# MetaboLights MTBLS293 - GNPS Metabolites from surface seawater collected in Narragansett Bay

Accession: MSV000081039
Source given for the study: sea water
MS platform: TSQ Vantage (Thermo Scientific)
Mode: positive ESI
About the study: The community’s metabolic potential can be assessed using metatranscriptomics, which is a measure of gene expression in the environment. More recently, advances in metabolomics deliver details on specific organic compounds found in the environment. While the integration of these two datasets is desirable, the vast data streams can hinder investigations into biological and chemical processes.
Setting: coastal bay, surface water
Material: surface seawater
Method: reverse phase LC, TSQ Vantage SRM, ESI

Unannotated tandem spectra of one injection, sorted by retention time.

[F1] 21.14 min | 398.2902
(394.296 119)
(380.988 339)
(375.220 89)
(362.980 999)
(362.270 202)
(361.170 82)
(357.404 234)
(352.122 260)
(345.293 500)
(341.422 301)
(333.351 90)
(331.003 912)
(326.364 81)
(313.196 501)
(299.109 235)
(286.193 102)
(281.215 369)
(267.102 138)
(265.126 536)
(263.032 242)
(239.210 149)
(233.121 352)
(225.091 128)
(210.989 371)
(201.111 458)
(183.090 95)
(173.191 313)
(161.116 120)

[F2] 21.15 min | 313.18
(295.080 999)
(285.264 115)
(281.147 153)
(277.090 260)
(271.149 63)
(267.209 142)
(263.201 95)
(259.027 90)
(257.215 131)
(253.267 101)
(249.124 64)
(241.088 135)
(239.228 283)
(235.193 70)
(223.135 121)
(221.172 104)
(217.130 66)
(215.023 58)
(211.006 109)
(205.171 84)
(203.256 75)
(199.187 155)
(195.119 66)
(185.135 94)
(181.053 101)
(134.967 563)
(128.955 73)
(108.933 157)

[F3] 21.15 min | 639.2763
(622.627 254)
(622.019 999)
(621.285 301)
(612.453 176)
(603.913 300)
(598.940 310)
(593.949 97)
(556.119 53)
(548.368 88)
(513.985 241)
(492.234 274)
(478.706 212)
(473.215 243)
(444.234 302)
(383.653 150)
(343.160 147)
(298.282 102)
(273.123 148)

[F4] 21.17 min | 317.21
(300.107 39)
(299.205 999)
(285.019 39)
(281.160 229)
(273.288 35)
(263.191 96)
(229.234 65)
(205.089 44)
(189.059 56)
(172.966 33)
(129.163 33)

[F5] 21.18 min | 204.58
(202.132 133)
(190.164 125)
(187.070 999)
(184.020 717)
(177.124 261)
(173.106 107)
(171.946 359)
(171.062 91)
(169.166 147)
(164.162 72)
(163.085 283)
(162.097 143)
(161.156 202)
(157.997 122)
(148.137 64)
(145.093 168)
(143.912 94)
(143.098 83)
(135.996 47)
(126.042 49)
(125.041 37)
(123.126 158)
(122.124 313)
(120.959 40)
(117.987 119)
(109.105 221)
(88.957 37)

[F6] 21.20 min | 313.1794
(297.309 46)
(296.157 999)
(278.186 313)
(272.184 66)
(268.204 163)
(260.200 66)
(258.116 160)
(254.129 135)
(250.169 64)
(242.132 88)
(240.131 215)
(236.265 103)
(230.056 49)
(224.092 108)
(222.170 136)
(218.112 49)
(216.146 50)
(212.111 68)
(200.074 112)
(199.127 55)
(198.017 59)
(195.990 75)
(186.076 87)
(160.097 65)
(136.089 308)
(134.964 399)
(109.876 67)
(108.870 136)

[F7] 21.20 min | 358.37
(341.343 92)
(340.399 999)
(316.980 140)

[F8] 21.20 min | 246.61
(232.150 157)
(230.180 156)
(229.100 999)
(228.225 521)
(226.107 346)
(223.087 63)
(219.239 275)
(218.256 73)
(217.170 50)
(210.855 52)
(210.218 108)
(205.785 166)
(205.160 570)
(204.078 417)
(203.180 176)
(201.092 921)
(191.160 261)
(190.091 61)
(186.985 80)
(173.124 54)
(164.008 235)
(163.009 184)
(145.099 218)
(131.079 172)
(123.973 77)
(120.973 101)
(112.937 59)
(109.010 52)

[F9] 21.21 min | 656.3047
(638.516 999)
(637.449 128)
(612.381 452)
(586.556 172)
(581.597 332)
(567.885 239)
(560.318 201)
(558.011 248)
(552.452 109)
(546.409 167)
(540.712 43)
(537.591 108)
(519.198 91)
(374.203 76)
(373.333 99)
(370.333 42)
(355.309 177)
(281.124 160)
(221.172 128)

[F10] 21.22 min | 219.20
(203.107 999)
(202.200 44)
(201.076 397)
(190.947 63)
(187.121 37)
(178.113 37)
(177.045 71)
(173.185 146)
(169.116 54)
(163.030 53)
(159.026 77)
(157.081 32)
(135.062 48)

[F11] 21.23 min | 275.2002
(258.187 801)
(248.128 125)
(240.163 999)
(239.207 62)
(234.790 244)
(230.192 184)
(216.163 155)
(214.112 96)
(202.134 80)
(198.000 137)
(197.105 86)
(190.165 67)
(188.202 62)
(184.091 83)
(174.138 639)
(173.112 391)
(171.967 134)
(162.119 190)
(161.098 77)
(160.121 262)
(159.162 97)
(157.024 62)
(156.115 60)
(147.026 59)
(146.111 81)
(142.033 83)
(133.022 100)
(95.022 86)

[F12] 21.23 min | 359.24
(341.288 351)
(340.410 999)
(323.143 54)
(314.360 61)
(155.019 102)
(105.924 38)

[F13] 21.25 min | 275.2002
(257.101 943)
(239.130 866)
(233.113 81)
(229.168 235)
(219.156 57)
(215.141 201)
(211.224 89)
(201.065 73)
(197.072 128)
(187.068 117)
(183.074 187)
(181.173 71)
(175.090 140)
(173.077 999)
(171.150 86)
(169.137 70)
(161.034 142)
(158.983 329)
(157.149 91)
(147.057 181)
(145.005 115)
(143.054 45)
(133.072 128)
(131.041 102)
(120.947 46)
(119.009 92)
(104.976 69)
(90.900 57)

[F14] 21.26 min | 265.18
(265.178 56)
(247.102 999)
(233.136 48)
(229.081 258)
(219.176 97)
(211.153 32)
(209.052 533)
(205.984 31)
(201.104 69)
(191.147 328)
(185.018 236)
(183.118 44)
(162.983 63)
(149.064 40)
(137.027 132)
(134.930 244)
(129.025 51)
(126.927 32)

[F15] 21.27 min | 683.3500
(665.113 677)
(664.293 421)
(647.107 999)
(636.797 64)
(633.072 97)
(623.052 57)
(590.958 109)
(585.244 218)
(557.035 37)
(547.816 114)
(519.069 134)
(511.380 171)
(508.360 65)
(507.350 93)
(493.009 241)
(471.173 105)
(424.424 111)
(391.310 374)
(367.317 140)
(365.116 36)
(353.124 811)
(346.921 100)
(321.362 113)
(211.226 112)

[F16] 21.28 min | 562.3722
(545.197 249)
(544.083 344)
(534.843 372)
(530.227 295)
(527.002 255)
(526.204 172)
(520.982 548)
(518.934 325)
(518.160 492)
(515.849 888)
(508.473 317)
(503.352 547)
(502.206 401)
(491.321 182)
(484.944 204)
(432.530 322)
(411.089 933)
(399.342 366)
(395.891 999)
(335.315 211)
(333.116 358)
(317.722 412)
(317.134 508)
(299.307 416)
(281.198 313)
(258.989 220)
(239.118 175)
(192.847 249)

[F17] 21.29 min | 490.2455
(472.985 284)
(472.205 999)
(471.382 952)
(467.408 350)
(466.780 145)
(462.114 250)
(455.123 177)
(454.400 255)
(435.450 180)
(433.400 196)
(431.140 245)
(429.075 187)
(408.251 252)
(407.396 166)
(403.445 258)
(392.780 562)
(391.950 179)
(390.877 243)
(377.095 277)
(371.321 391)
(344.120 157)
(331.120 173)
(325.077 175)
(316.912 345)
(315.224 582)
(224.987 148)
(223.184 513)
(210.198 183)

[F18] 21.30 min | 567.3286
(550.431 59)
(549.314 999)
(539.422 32)
(531.158 199)
(529.058 36)
(523.400 30)
(521.501 38)
(520.832 55)
(510.488 38)
(497.279 166)
(469.326 94)
(437.375 66)
(399.153 180)
(375.320 30)
(373.054 221)
(371.451 57)
(365.263 43)
(357.159 34)
(317.215 38)
(303.201 41)
(259.246 59)

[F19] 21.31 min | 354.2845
(337.770 151)
(336.817 356)
(175.962 309)
(174.909 999)
(103.966 118)
(102.955 705)

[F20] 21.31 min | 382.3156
(374.165 45)
(373.294 74)
(369.222 57)
(367.163 53)
(365.024 143)
(364.035 514)
(359.401 50)
(351.762 55)
(347.067 101)
(337.119 54)
(335.014 85)
(329.307 60)
(326.031 72)
(322.977 63)
(305.199 99)
(299.146 56)
(291.327 57)
(283.033 95)
(273.872 41)
(272.151 80)
(263.112 82)
(256.229 99)
(248.128 69)
(244.070 77)
(209.072 48)
(174.932 999)
(173.147 75)
(161.004 61)

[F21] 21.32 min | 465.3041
(448.528 38)
(447.299 999)
(429.177 577)
(424.259 128)
(419.968 315)
(418.911 633)
(409.717 132)
(409.186 137)
(387.219 350)
(383.302 36)
(382.182 140)
(381.124 135)
(379.410 81)
(361.308 48)
(351.254 109)
(345.200 93)
(337.359 267)
(332.389 34)
(331.229 138)
(303.149 98)
(299.254 91)
(287.197 95)
(254.034 61)
(229.217 81)
(175.040 77)
(168.943 60)
(135.105 115)

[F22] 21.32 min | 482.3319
(480.794 127)
(473.131 151)
(465.050 126)
(464.395 999)
(463.690 130)
(451.318 234)
(447.917 88)
(447.278 462)
(446.318 106)
(444.349 91)
(437.063 181)
(436.274 135)
(424.990 91)
(423.194 208)
(421.118 87)
(419.363 34)
(415.354 202)
(383.243 158)
(373.251 59)
(370.135 115)
(369.133 99)
(365.200 82)
(361.323 64)
(302.983 605)
(285.254 65)
(219.194 46)
(203.043 62)

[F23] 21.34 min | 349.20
(331.223 80)
(307.151 95)
(303.054 34)
(289.228 149)
(279.123 999)
(261.145 369)
(225.111 68)
(207.008 35)

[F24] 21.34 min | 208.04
(193.156 259)
(190.020 201)
(189.073 178)
(180.129 69)
(166.887 992)
(166.056 213)
(165.108 119)
(152.170 75)
(151.191 249)
(149.082 999)
(134.864 58)
(126.131 63)
(108.976 245)
(107.901 82)

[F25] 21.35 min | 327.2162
(308.996 999)
(302.196 49)
(299.122 130)
(291.078 179)
(285.112 42)
(282.068 81)
(281.194 302)
(277.043 137)
(268.108 168)
(265.234 228)
(259.100 154)
(253.155 144)
(251.032 98)
(248.243 64)
(241.087 47)
(233.073 41)
(229.228 47)
(228.233 52)
(209.054 135)
(205.055 63)
(203.233 50)
(193.838 57)
(187.140 47)
(183.114 54)
(173.150 62)
(157.013 42)
(155.104 88)
(94.937 52)

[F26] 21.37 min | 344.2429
(338.029 74)
(335.040 205)
(332.177 95)
(326.978 300)
(326.148 999)
(325.195 164)
(315.978 74)
(307.977 340)
(302.155 231)
(300.225 74)
(298.206 95)
(290.342 99)
(281.096 60)
(271.251 105)
(266.847 79)
(263.867 120)
(263.078 108)
(262.285 66)
(257.965 77)
(254.051 65)
(248.216 79)
(241.300 65)
(235.994 142)
(219.052 81)
(186.152 126)
(157.090 87)
(152.083 67)
(141.980 66)

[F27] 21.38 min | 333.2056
(316.928 126)
(316.157 920)
(311.379 177)
(300.265 120)
(299.054 319)
(298.186 469)
(296.993 131)
(289.286 315)
(285.246 169)
(279.338 129)
(274.155 180)
(264.186 520)
(263.056 999)
(257.300 116)
(256.269 733)
(252.726 256)
(241.924 215)
(238.159 204)
(212.096 284)
(205.053 115)
(198.105 119)
(196.231 152)
(190.914 131)
(170.144 170)
(162.048 146)
(150.136 679)
(149.042 622)
(136.032 170)

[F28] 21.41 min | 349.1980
(332.019 39)
(331.373 35)
(308.219 75)
(306.987 84)
(300.203 33)
(290.157 31)
(289.050 125)
(280.106 287)
(279.110 999)
(275.068 52)
(262.066 147)
(261.134 380)
(225.200 48)
(207.095 58)

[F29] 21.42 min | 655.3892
(637.244 999)
(631.537 238)
(619.250 37)
(611.473 75)
(610.285 57)
(581.456 179)
(573.036 116)
(567.628 937)
(566.156 235)
(552.458 195)
(518.213 982)
(509.500 327)
(482.083 41)
(437.106 633)
(413.462 121)
(407.500 33)
(330.783 304)
(307.136 89)
(302.116 200)
(258.943 129)
(202.970 107)

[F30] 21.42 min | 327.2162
(311.158 469)
(297.194 999)
(279.280 366)
(273.187 126)
(269.244 99)
(263.259 198)
(261.246 128)
(259.169 126)
(255.186 122)
(251.135 165)
(248.932 91)
(241.214 157)
(237.043 115)
(235.023 94)
(221.082 255)
(219.121 87)
(205.122 114)
(203.178 79)
(187.112 84)
(185.054 249)
(181.135 259)
(175.018 120)
(161.071 127)
(143.134 88)
(135.065 106)
(129.050 331)
(119.032 105)
(100.986 164)

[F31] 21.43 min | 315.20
(297.125 999)
(283.146 58)
(279.098 283)
(277.176 49)
(273.151 45)
(269.005 200)
(265.037 44)
(261.290 116)
(259.118 90)
(255.259 51)
(244.044 52)
(243.136 189)
(241.020 353)
(233.167 124)
(219.053 55)
(213.110 76)
(209.245 44)
(207.153 157)
(201.146 185)
(199.205 54)
(195.057 111)
(185.154 126)
(181.143 70)
(173.020 54)
(167.038 119)
(161.079 64)
(136.983 52)
(117.028 53)

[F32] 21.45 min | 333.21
(315.116 999)
(301.270 76)
(297.295 240)
(289.099 38)
(287.164 44)
(279.124 47)
(269.257 50)
(263.079 225)
(261.187 39)
(255.211 93)
(251.023 44)
(217.150 34)
(211.104 58)
(205.186 53)
(203.061 75)
(193.056 84)
(191.091 94)
(155.064 30)
(149.051 228)
(147.108 38)
(133.046 37)

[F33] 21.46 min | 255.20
(237.046 999)
(219.156 62)
(211.109 46)
(209.108 352)
(197.122 40)
(154.974 123)
(87.883 254)

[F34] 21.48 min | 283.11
(265.060 999)
(251.018 32)
(247.031 186)
(239.166 67)
(237.169 194)
(229.032 370)
(227.157 65)
(223.117 54)
(219.173 73)
(211.193 201)
(208.940 34)
(201.111 108)
(193.013 52)
(187.085 33)
(185.134 46)
(183.033 46)
(159.006 37)
(146.888 41)
(134.050 100)

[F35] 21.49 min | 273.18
(256.020 63)
(255.174 999)
(245.145 74)
(237.154 246)
(231.289 116)
(229.259 78)
(228.016 535)
(227.226 173)
(215.096 286)
(213.098 335)
(211.101 127)
(209.108 69)
(203.170 180)
(199.058 781)
(197.134 117)
(191.133 264)
(189.023 71)
(187.078 95)
(185.153 160)
(177.126 81)
(175.089 155)
(173.124 137)
(171.105 280)
(159.123 126)
(157.004 153)
(147.144 56)
(134.897 61)
(132.967 60)

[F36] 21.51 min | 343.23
(325.177 999)
(307.076 302)
(297.159 123)
(289.280 115)
(279.278 77)
(272.894 31)
(265.216 51)
(255.052 123)
(251.243 49)
(241.038 31)
(237.089 56)
(231.111 125)
(229.203 80)
(227.097 58)
(225.054 42)
(219.109 33)
(213.119 68)
(211.110 129)
(208.987 32)
(197.220 42)
(195.049 38)
(191.107 31)
(187.095 48)
(185.065 76)
(169.208 37)

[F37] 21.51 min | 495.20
(486.313 999)
(477.316 703)
(476.340 223)
(464.949 102)
(463.425 135)
(459.281 75)
(457.008 204)
(454.122 190)
(453.311 297)
(449.197 581)
(437.355 107)
(435.443 321)
(427.253 185)
(415.339 221)
(409.347 109)
(403.199 82)
(397.237 364)
(393.121 100)
(389.899 112)
(380.206 82)
(371.321 153)
(367.087 66)
(348.234 209)
(339.285 82)
(317.112 208)
(301.096 101)
(278.201 58)
(144.869 92)

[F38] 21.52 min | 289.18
(272.101 62)
(271.115 999)
(268.056 56)
(253.071 225)
(247.068 68)
(235.117 92)
(233.034 318)
(231.225 56)
(229.179 135)
(225.172 142)
(221.057 145)
(219.087 95)
(215.001 71)
(211.170 90)
(202.954 336)
(183.019 129)
(177.117 322)
(174.983 286)
(173.051 61)
(159.066 130)
(157.127 114)
(147.008 83)
(145.183 61)
(137.069 61)
(133.003 337)
(131.133 161)
(123.094 66)
(96.975 260)

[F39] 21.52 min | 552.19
(543.749 191)
(542.725 221)
(534.453 459)
(533.373 606)
(528.156 242)
(520.131 448)
(515.722 559)
(514.947 367)
(513.027 155)
(506.032 111)
(492.258 177)
(491.286 999)
(474.295 303)
(461.294 126)
(451.480 182)
(431.082 150)
(407.922 159)
(398.072 205)
(389.286 182)
(378.411 329)
(369.424 134)
(347.283 206)
(325.327 134)
(322.396 173)
(250.995 176)
(219.117 315)
(216.082 210)
(181.169 294)

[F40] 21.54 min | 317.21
(299.186 999)
(285.145 52)
(281.129 475)
(273.203 61)
(272.166 34)
(271.288 121)
(263.191 70)
(257.013 45)
(252.975 43)
(243.125 40)
(239.133 44)
(229.089 80)
(221.124 37)
(215.271 86)
(211.036 38)
(205.162 40)
(203.207 31)
(201.046 59)
(191.999 31)
(187.152 47)
(175.192 35)
(169.083 38)
(166.960 33)
(107.073 35)

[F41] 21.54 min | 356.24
(347.270 216)
(340.168 124)
(339.026 411)
(338.269 999)
(337.310 82)
(329.266 83)
(326.366 88)
(320.269 291)
(315.162 168)
(314.187 297)
(311.164 117)
(307.357 436)
(300.221 77)
(281.063 97)
(276.916 143)
(275.259 100)
(258.178 77)
(233.067 95)
(229.139 143)
(221.077 147)
(217.993 94)
(200.953 154)
(193.100 123)
(177.121 132)
(175.847 374)
(175.056 143)
(104.081 101)
(103.030 371)

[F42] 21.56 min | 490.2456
(473.948 161)
(473.133 999)
(463.035 150)
(456.452 148)
(455.119 73)
(454.000 285)
(445.033 116)
(431.195 117)
(413.893 200)
(403.292 226)
(390.789 95)
(389.278 57)
(375.319 214)
(371.386 138)
(366.908 406)
(364.285 58)
(348.918 118)
(339.866 173)
(337.027 86)
(325.964 356)
(307.038 73)
(306.275 80)
(293.028 77)
(281.209 61)
(279.338 139)
(265.285 195)
(220.961 126)
(215.212 92)

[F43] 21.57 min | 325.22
(307.157 571)
(297.217 48)
(289.201 267)
(283.185 81)
(279.303 98)
(269.097 999)
(268.134 341)
(265.186 268)
(261.173 54)
(251.247 106)
(239.117 56)
(237.098 95)
(233.132 45)
(227.164 57)
(225.145 95)
(223.142 131)
(215.135 61)
(213.201 89)
(211.120 130)
(209.044 52)
(205.144 82)
(199.173 72)
(197.071 77)
(173.170 49)
(170.989 49)
(161.122 68)
(159.105 65)
(154.951 228)

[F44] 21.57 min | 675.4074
(657.183 176)
(639.782 168)
(625.927 166)
(617.276 86)
(614.844 167)
(613.376 163)
(595.035 124)
(547.949 131)
(539.333 239)
(525.331 325)
(513.784 187)
(513.197 999)
(512.100 357)
(491.551 291)
(476.365 213)
(441.528 85)
(427.078 133)
(413.263 352)
(377.117 177)
(349.202 191)
(297.029 74)
(253.288 366)

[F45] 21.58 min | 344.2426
(327.935 311)
(327.178 999)
(325.239 64)
(317.395 53)
(313.186 579)
(309.227 207)
(304.143 50)
(303.090 141)
(300.137 46)
(291.362 123)
(285.096 272)
(282.170 44)
(281.335 203)
(270.298 60)
(266.135 45)
(264.196 204)
(259.168 62)
(257.112 110)
(256.110 49)
(246.954 43)
(225.245 52)
(213.208 64)
(205.233 80)
(185.048 120)
(174.921 77)
(148.929 47)
(143.892 74)
(143.090 122)

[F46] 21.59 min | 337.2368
(320.232 107)
(319.133 999)

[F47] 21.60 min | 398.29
(389.303 88)
(381.075 234)
(380.075 352)
(368.283 44)
(366.156 223)
(363.199 305)
(362.013 128)
(360.072 57)
(354.340 43)
(345.243 204)
(338.285 41)
(337.053 43)
(331.039 999)
(323.123 66)
(313.222 803)
(300.275 99)
(299.135 730)
(281.137 695)
(263.323 243)
(262.791 52)
(253.221 74)
(247.951 75)
(211.135 65)
(201.104 183)
(185.102 130)
(172.993 57)
(159.113 58)
(130.968 127)

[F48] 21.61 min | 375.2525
(366.762 71)
(357.162 999)
(356.415 55)
(343.081 441)
(339.155 128)
(331.338 51)
(329.108 51)
(325.214 887)
(321.304 61)
(315.217 64)
(307.207 152)
(289.027 86)
(283.231 137)
(282.341 120)
(265.276 107)
(261.212 75)
(255.303 39)
(249.097 46)
(229.195 47)
(219.195 101)
(213.123 253)
(211.072 65)
(185.156 47)
(175.061 97)
(170.985 59)
(159.149 76)
(145.109 60)
(143.017 40)

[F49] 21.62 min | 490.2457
(481.372 273)
(480.705 310)
(473.343 203)
(472.800 219)
(471.993 287)
(471.394 269)
(470.257 256)
(454.923 162)
(447.314 120)
(432.359 259)
(430.032 119)
(429.349 119)
(410.034 235)
(409.252 176)
(408.040 307)
(393.106 242)
(392.231 257)
(390.890 272)
(375.206 394)
(357.051 486)
(325.250 317)
(294.017 999)
(289.225 146)
(266.065 99)
(245.292 220)
(238.203 132)
(188.168 145)
(161.947 95)

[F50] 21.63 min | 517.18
(499.075 105)
(397.174 999)
(299.287 185)

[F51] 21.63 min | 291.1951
(273.169 999)
(263.174 43)
(255.147 404)
(245.225 49)
(237.097 230)
(231.028 77)
(229.079 48)
(225.081 98)
(219.079 350)
(217.065 83)
(213.014 42)
(209.137 52)
(207.185 64)
(201.034 165)
(199.145 110)
(197.195 32)
(192.990 45)
(182.977 88)
(181.119 40)
(175.079 134)
(173.128 102)
(170.950 56)
(163.162 31)
(159.076 39)
(132.970 35)
(117.021 54)
(98.936 46)
